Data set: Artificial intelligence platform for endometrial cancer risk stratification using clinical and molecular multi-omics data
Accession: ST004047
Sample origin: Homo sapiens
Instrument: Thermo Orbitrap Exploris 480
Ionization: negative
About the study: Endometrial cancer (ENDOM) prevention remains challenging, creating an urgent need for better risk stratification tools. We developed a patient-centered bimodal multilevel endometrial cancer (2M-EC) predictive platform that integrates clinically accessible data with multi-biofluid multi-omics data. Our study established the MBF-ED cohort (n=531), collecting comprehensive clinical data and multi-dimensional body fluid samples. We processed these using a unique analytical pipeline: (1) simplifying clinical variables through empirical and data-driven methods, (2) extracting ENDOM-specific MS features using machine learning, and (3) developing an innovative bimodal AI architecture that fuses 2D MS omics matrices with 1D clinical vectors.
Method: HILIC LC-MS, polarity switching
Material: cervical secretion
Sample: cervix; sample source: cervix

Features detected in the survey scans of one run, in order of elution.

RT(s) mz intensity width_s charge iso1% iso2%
125 137.036 2.1e5 38 - - -
125 98.939 1.7e5 11 - - -
125 151.051 1.4e5 6 - - -
126 255.227 2.9e5 11 - - -
126 127.051 2.1e5 26 - - -
126 289.050 8.2e5 15 - - -
126 878.591 2.7e5 14 - - -
126 424.334 2.4e5 10 - - -
126 831.592 2.1e5 17 - - -
126 139.026 2.0e5 9 - - -
126 127.015 1.5e5 13 - - -
127 101.024 1.2e6 6 - - -
127 804.613 3.1e5 13 - - -
127 450.323 2.2e5 9 - - -
127 226.120 1.6e5 27 - - -
128 73.030 1.8e6 7 - - -
128 208.029 2.7e5 35 - - -
128 158.061 1.8e5 13 - - -
128 123.020 1.8e5 31 - - -
128 173.082 1.7e5 12 - - -
128 423.331 1.3e6 12 - - -
128 847.581 5.3e5 19 - - -
128 177.041 2.1e5 21 - - -
128 195.088 1.7e5 6 - - -
129 820.598 9.4e5 11 1 15 -
129 143.071 5.7e5 19 - - -
129 508.304 2.8e5 27 - - -
129 90.956 2.0e5 10 - - -
129 145.087 1.9e5 11 - - -
129 114.056 1.9e5 23 - - -
129 167.119 1.9e5 27 - - -
129 139.051 1.9e5 22 - - -
129 152.035 1.5e5 21 - - -
130 72.009 8.7e5 89 - - -
130 802.599 5.7e5 13 1 63 -
130 900.592 4.3e5 10 1 49 -
130 728.560 3.9e5 19 1 58 -
130 174.056 2.5e5 15 - - -
130 757.503 2.3e5 7 - - -
130 362.255 2.3e5 15 - - -
130 100.040 2.0e5 24 - - -
130 799.561 2.0e5 9 - - -
130 730.574 1.9e5 16 - - -
130 328.249 1.9e5 10 - - -
130 874.490 1.8e5 11 - - -
130 126.056 1.7e5 10 - - -
130 319.080 1.6e5 13 - - -
130 757.557 1.5e5 5 - - -
130 179.056 1.5e5 3 - - -
130 262.093 1.4e5 8 - - -
130 507.273 6.1e5 11 1 25 -
130 177.023 3.0e5 24 - - -
130 126.996 3.0e5 40 - - -
130 170.119 2.6e5 17 - - -
130 196.994 1.9e5 12 - - -
130 88.040 1.9e5 7 - - -
130 82.617 1.8e5 11 - - -
130 805.617 1.8e5 7 - - -
130 311.296 1.7e5 18 - - -
130 268.013 1.6e5 21 - - -
130 188.047 1.6e5 22 - - -
131 844.569 1.3e6 9 1 68 60
131 814.560 1.1e6 12 1 46 -
131 898.580 1.1e6 9 1 45 -
131 506.289 7.9e5 30 1 29 -
131 206.155 3.6e5 27 - - -
131 90.843 3.3e5 10 - - -
131 159.030 3.3e5 15 - - -
131 804.570 2.6e5 17 - - -
131 914.552 2.6e5 8 - - -
131 82.030 2.1e5 23 - - -
131 144.030 1.9e5 10 - - -
131 858.583 1.5e5 5 - - -
131 154.037 1.5e5 7 - - -
131 153.031 1.5e5 9 - - -
132 740.524 1.7e6 16 1 44 -
132 90.732 7.3e5 10 - - -
132 82.505 4.0e5 13 - - -
132 756.554 3.3e5 13 - - -
132 128.018 2.4e5 26 - - -
132 232.925 2.3e5 21 - - -
132 99.045 2.1e5 13 - - -
132 235.182 1.8e5 6 - - -
132 179.071 1.7e5 6 - - -
132 726.508 1.7e5 4 - - -
132 106.041 1.6e5 9 - - -
132 190.026 1.6e5 21 - - -
132 173.118 6.5e5 8 - - -
132 697.481 3.2e5 12 1 59 -
132 802.557 3.2e5 9 - - -
132 185.082 2.8e5 10 - - -
132 803.560 2.7e5 9 - - -
132 244.083 2.0e5 12 - - -
132 260.078 1.5e5 5 - - -
133 156.991 6.7e5 28 - - -
133 361.236 4.7e5 17 - - -
133 111.009 2.8e5 26 - - -
133 130.066 1.5e5 3 - - -
134 671.466 2.6e5 10 - - -
134 790.562 8.9e5 7 1 47 -
134 788.546 3.0e5 5 - - -
134 71.050 1.7e5 5 - - -
135 398.283 6.0e5 5 - - -
135 144.967 1.7e5 3 - - -
135 123.975 1.5e5 3 - - -
136 204.067 7.3e5 34 - - -
136 116.973 6.3e5 5 - - -
136 118.970 2.0e5 3 - - -
136 480.274 1.7e5 18 - - -
136 112.955 1.6e5 13 - - -
137 374.222 2.1e6 10 1 21 29
137 228.161 6.0e5 31 - - -
137 498.290 4.7e5 22 - - -
137 357.998 3.6e5 5 - - -
137 149.987 3.4e5 9 - - -
137 287.044 3.1e5 26 - - -
137 121.944 2.8e5 6 - - -
137 226.109 2.6e5 15 - - -
137 477.217 2.4e5 5 - - -
137 791.519 2.1e5 5 - - -
137 179.108 1.9e5 11 - - -
137 194.057 1.8e5 22 - - -
137 198.017 1.8e5 9 - - -
137 786.790 1.6e5 4 - - -
138 716.523 1.6e6 9 1 40 -
138 342.229 1.2e6 60 - - -
138 276.030 1.0e6 68 - - -
138 119.947 9.0e5 5 - - -
138 266.044 5.0e5 13 - - -
138 850.489 4.6e5 7 1 59 80
138 166.062 4.2e5 64 - - -
138 230.015 3.4e5 16 - - -
138 483.273 3.0e5 11 - - -
138 298.070 2.9e5 18 - - -
138 186.006 2.4e5 17 - - -
138 778.552 1.8e5 7 - - -
138 728.523 1.8e5 8 - - -
138 213.017 1.6e6 10 - - -
138 766.509 1.1e6 6 1 46 42
138 796.545 1.1e6 9 1 41 -
138 196.843 7.1e5 6 - - -
138 223.049 5.2e5 16 - - -
138 177.913 4.7e5 5 - - -
138 215.014 4.6e5 13 - - -
138 266.128 4.1e5 8 - - -
138 230.025 3.8e5 13 - - -
138 881.519 3.7e5 74 - - -
138 764.499 3.6e5 7 - - -
138 499.347 3.2e5 29 - - -
138 461.328 3.2e5 11 - - -
138 396.216 2.7e5 9 - - -
138 486.344 2.6e5 16 - - -
138 88.060 2.3e5 8 - - -
138 225.046 2.3e5 14 - - -
138 779.780 2.1e5 5 - - -
138 565.447 2.0e5 36 - - -
138 182.950 1.9e5 7 - - -
138 356.208 1.9e5 9 - - -
138 209.033 1.8e5 11 - - -
138 909.550 1.7e5 32 - - -
138 200.050 1.7e5 45 - - -
138 854.502 1.7e5 5 1 77 -
138 146.997 1.7e5 10 - - -
138 329.190 1.6e5 6 - - -
138 778.512 1.5e5 6 - - -
138 412.211 1.5e5 9 - - -
138 443.317 1.5e5 13 - - -
139 374.239 2.4e6 11 1 26 66
139 500.360 5.6e5 9 1 28 -
139 573.453 5.0e5 9 - - -
139 284.775 4.2e5 7 - - -
139 198.840 4.1e5 8 - - -
139 277.123 4.1e5 11 - - -
139 790.514 3.8e5 7 - - -
139 866.464 3.2e5 7 1 45 84
139 286.772 3.1e5 7 - - -
139 331.249 3.0e5 15 - - -
139 447.348 2.8e5 11 - - -
139 282.778 2.4e5 8 - - -
139 224.068 2.4e5 17 - - -
139 270.798 2.4e5 5 - - -
139 577.484 2.3e5 9 - - -
139 371.039 2.3e5 11 - - -
139 473.364 2.2e5 11 - - -
139 302.746 2.0e5 9 - - -
139 298.752 2.0e5 6 - - -
139 591.390 2.0e5 9 - - -
139 343.044 1.7e5 30 - - -
139 277.014 1.6e5 13 - - -
139 862.553 1.6e5 19 - - -
139 314.234 1.5e5 8 - - -
139 208.845 1.5e5 7 - - -
139 243.028 1.5e5 13 - - -
139 860.538 1.4e5 13 - - -
139 86.000 1.4e5 21 - - -
140 467.374 1.6e6 8 1 27 -
140 595.495 1.3e6 15 1 41 -
140 714.508 1.2e6 8 1 47 -
140 445.333 9.5e5 11 1 29 -
140 463.343 8.4e5 13 1 24 -
140 591.463 7.9e5 11 1 50 -
140 465.359 6.5e5 16 1 35 -
140 311.140 6.4e5 7 - - -
140 226.012 4.9e5 16 - - -
140 491.375 4.7e5 18 1 50 -
140 279.029 4.5e5 24 - - -
140 504.274 3.9e5 21 - - -
140 398.232 3.6e5 9 - - -
140 268.801 3.5e5 7 - - -
140 300.749 3.3e5 8 - - -
140 567.463 3.2e5 9 - - -
140 378.233 3.0e5 8 - - -
140 545.421 2.6e5 9 - - -
140 154.869 2.6e5 18 - - -
140 509.385 2.4e5 13 - - -
140 266.804 2.4e5 5 - - -
140 511.401 2.4e5 9 - - -
140 314.197 1.8e5 13 - - -
140 495.406 1.6e5 13 - - -
140 226.816 1.6e5 7 - - -
140 389.270 1.5e5 11 - - -
140 246.027 1.5e5 13 - - -
140 227.044 1.5e5 21 - - -
140 185.022 1.4e5 12 - - -
140 593.479 1.6e6 12 1 39 -
140 498.344 1.0e6 28 - - -
140 484.328 5.2e5 15 - - -
140 759.771 3.5e5 15 - - -
140 575.468 3.4e5 11 1 43 -
140 858.522 2.9e5 34 - - -
140 328.213 2.7e5 10 - - -
140 296.054 2.6e5 12 - - -
140 228.009 2.5e5 11 - - -
140 439.343 2.1e5 9 - - -
140 589.448 2.1e5 11 - - -
140 523.437 1.9e5 6 - - -
140 284.054 1.8e5 12 - - -
140 487.345 1.8e5 7 - - -
140 343.995 1.8e5 31 - - -
140 512.360 1.8e5 11 - - -
140 242.790 1.5e5 11 - - -
140 433.333 1.5e5 11 - - -
140 436.257 1.4e5 14 - - -
141 373.054 2.5e6 27 1 12 28
141 96.922 2.0e6 26 - - -
141 519.406 6.0e5 12 1 49 -
141 521.422 4.0e5 11 - - -
141 718.537 3.6e5 8 - - -
141 493.390 3.4e5 13 - - -
141 765.504 2.7e5 7 - - -
141 888.566 2.3e5 20 - - -
141 157.863 2.3e5 15 - - -
141 476.279 2.0e5 26 - - -
141 356.244 1.9e5 11 - - -
141 882.523 1.8e5 11 - - -
141 427.262 1.8e5 11 - - -
141 769.519 1.7e5 5 1 78 -
141 547.437 1.7e5 10 - - -
141 202.109 1.7e5 11 - - -
141 267.074 1.7e5 19 - - -
141 353.233 1.7e5 11 - - -
141 150.887 1.7e5 11 - - -
141 507.369 1.6e5 17 - - -
141 156.866 1.6e5 17 - - -
141 109.004 1.5e5 6 - - -
142 153.869 1.6e6 19 - - -
142 155.866 1.2e6 17 - - -
142 437.328 3.1e5 16 - - -
142 293.055 2.8e5 9 - - -
142 574.456 2.2e5 11 - - -
142 174.840 2.2e5 19 - - -
142 327.218 2.0e5 19 - - -
142 821.808 2.0e5 10 - - -
142 483.369 1.8e5 19 - - -
142 443.171 1.8e5 17 - - -
142 479.338 1.6e5 5 - - -
142 268.041 1.6e5 17 - - -
142 339.254 1.4e5 4 - - -
142 531.076 1.4e5 8 - - -
142 228.028 6.9e5 16 - - -
142 263.107 4.5e5 12 - - -
142 540.435 2.2e5 25 - - -
142 485.331 2.0e5 8 - - -
142 419.317 1.8e5 13 - - -
142 150.890 1.6e5 25 - - -
142 118.900 1.5e5 7 - - -
142 312.144 1.4e5 5 - - -
143 517.390 7.4e5 13 1 40 -
143 834.538 3.8e5 10 1 49 53
143 232.029 3.0e5 15 - - -
143 620.501 2.6e5 9 - - -
143 326.198 2.6e5 26 - - -
143 669.348 1.9e5 6 - - -
143 261.055 1.9e5 13 - - -
143 300.068 1.9e5 14 - - -
143 152.884 1.8e5 11 - - -
144 72.943 5.4e5 3 - - -
144 112.896 4.9e5 17 - - -
144 784.549 1.9e5 9 - - -
144 171.004 1.6e5 13 - - -
144 136.027 1.5e5 23 - - -
145 832.526 2.2e5 8 1 77 -
145 782.533 2.2e5 11 - - -
145 848.521 1.6e5 7 - - -
146 116.004 3.9e5 17 - - -
146 118.001 2.5e5 17 - - -
146 169.007 1.6e5 12 - - -
147 281.089 1.0e6 12 - - -
148 238.049 3.4e5 10 - - -
149 317.066 4.8e5 12 - - -
149 172.843 2.4e5 15 - - -
150 822.507 5.0e5 7 1 53 22
150 806.512 4.6e5 7 1 56 51
150 756.519 3.2e5 8 1 53 -
151 170.029 3.4e5 11 - - -
151 169.037 3.4e5 12 - - -
151 220.023 2.1e5 9 - - -
151 331.480 1.4e5 4 - - -
152 218.026 4.8e5 11 - - -
153 302.035 2.1e6 28 - - -
153 319.063 1.8e5 11 - - -
153 982.011 1.5e5 7 - - -
154 116.929 2.4e6 4 - - -
154 300.017 3.4e5 27 - - -
154 329.483 2.4e5 8 - - -
154 804.589 2.0e5 6 - - -
154 170.119 1.6e5 13 - - -
154 72.943 1.1e6 13 - - -
154 91.967 1.9e5 6 - - -
154 327.486 1.6e5 5 - - -
154 119.035 1.5e5 10 - - -
154 761.532 1.4e5 13 - - -
154 515.993 1.4e5 9 - - -
155 824.537 6.1e5 9 1 49 -
155 837.341 2.1e5 7 - - -
155 882.612 1.7e5 5 - - -
156 774.544 2.1e6 10 1 49 -
156 751.548 1.7e6 11 - - -
156 773.532 5.6e5 11 - - -
156 852.569 5.4e5 8 1 65 -
156 804.471 2.5e5 11 - - -
156 390.234 2.0e5 7 - - -
156 392.231 1.6e5 6 - - -
156 464.986 1.5e5 8 - - -
156 116.929 2.3e6 7 - - -
156 1079.015 2.6e5 7 - - -
156 736.528 2.3e5 9 - - -
156 783.672 2.2e5 11 - - -
157 800.536 1.8e6 10 1 54 -
157 854.584 6.3e5 9 1 49 -
157 303.039 2.3e5 24 - - -
157 155.046 1.9e5 3 - - -
157 760.529 1.8e5 7 - - -
158 868.563 2.8e6 8 1 53 46
158 828.568 2.5e6 9 1 49 44
158 778.578 1.8e6 8 1 51 -
158 772.528 1.2e6 12 - - -
158 776.561 1.2e6 10 1 43 -
158 866.547 1.0e6 9 1 55 -
158 826.552 9.9e5 11 - - -
158 303.233 5.7e5 10 1 28 -
158 435.254 5.0e5 35 - - -
158 864.531 4.3e5 9 1 42 -
158 856.595 3.2e5 7 - - -
158 780.471 2.6e5 11 1 70 -
158 327.233 2.5e5 10 - - -
158 82.947 2.4e5 9 - - -
158 80.280 2.4e5 10 - - -
158 836.008 1.9e5 11 - - -
158 805.475 1.8e5 10 - - -
158 215.112 1.6e5 10 - - -
158 796.445 1.5e5 6 - - -
158 83.395 1.5e5 5 - - -
158 261.008 1.5e5 9 - - -
158 83.058 1.4e5 5 - - -
158 723.516 2.7e6 10 - - -
158 792.551 2.7e6 5 1 48 -
158 89.024 2.0e6 9 - - -
158 914.463 2.7e5 9 - - -
158 93.841 2.3e5 9 - - -
158 916.465 1.9e5 7 - - -
158 884.623 1.8e5 3 - - -
158 899.493 1.7e5 9 - - -
158 1105.520 1.6e5 5 - - -
158 901.498 1.6e5 7 - - -
159 979.347 2.3e5 4 - - -
159 490.490 2.0e5 11 - - -
159 758.532 1.7e5 7 - - -
160 70.946 1.6e6 19 - - -
160 902.515 3.4e5 7 1 45 -
160 108.920 3.2e5 8 - - -
160 838.509 3.0e5 21 - - -
160 463.988 2.1e5 7 - - -
160 981.345 1.9e5 12 - - -
160 427.654 1.4e5 11 - - -
160 780.592 6.1e5 9 1 40 -
160 827.556 5.6e5 11 - - -
160 898.490 3.9e5 9 - - -
160 87.839 2.5e5 7 - - -
160 737.533 2.0e5 5 - - -
